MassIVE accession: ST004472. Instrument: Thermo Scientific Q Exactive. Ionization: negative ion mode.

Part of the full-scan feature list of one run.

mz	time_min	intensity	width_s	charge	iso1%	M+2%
350.175	2.32	1.9e5	4	-	-	-
361.203	2.32	1.6e5	4	-	-	-
276.127	2.32	1.1e5	4	-	-	-
110.975	2.33	7.6e5	2	-	-	-
363.327	2.33	6.5e5	4	-	-	-
465.267	2.33	2.6e5	5	1	30	-
325.311	2.33	1.7e5	4	-	-	-
312.133	2.33	1.6e5	3	-	-	-
270.008	2.33	1.2e5	2	-	-	-
251.022	2.33	1.2e5	2	-	-	-
368.316	2.33	4.7e5	5	1	31	-
169.087	2.33	2.2e5	4	-	-	-
82.954	2.33	2.1e5	2	-	-	-
339.327	2.33	1.9e5	4	-	-	-
294.601	2.34	8.5e5	7	2	26	-
366.345	2.34	5.7e5	5	-	-	-
325.217	2.34	5.4e5	8	1	30	-
485.282	2.34	3.6e5	7	-	-	-
150.056	2.34	1.9e5	6	-	-	-
354.301	2.34	1.3e5	5	-	-	-
285.596	2.34	1.1e5	3	-	-	-
353.343	2.34	1.1e5	3	-	-	-
483.233	2.34	1.1e5	2	-	-	-
337.310	2.34	9.4e5	4	-	-	-
333.279	2.34	7.3e5	6	1	28	-
360.200	2.34	7.2e5	5	-	-	-
269.139	2.34	5.6e5	6	-	-	-
423.220	2.34	5.0e5	4	-	-	-
489.277	2.34	2.5e5	6	-	-	-
364.330	2.34	1.7e5	6	-	-	-
378.301	2.34	1.7e5	4	-	-	-
691.330	2.34	1.1e5	2	-	-	-
304.063	2.35	3.9e5	3	-	-	-
305.124	2.35	3.3e5	7	-	-	-
199.170	2.35	2.3e5	11	-	-	-
359.296	2.35	2.2e5	4	-	-	-
250.027	2.35	2.1e5	5	-	-	-
351.326	2.35	1.7e5	3	-	-	-
637.283	2.35	1.7e5	6	-	-	-
78.724	2.35	1.6e5	2	-	-	-
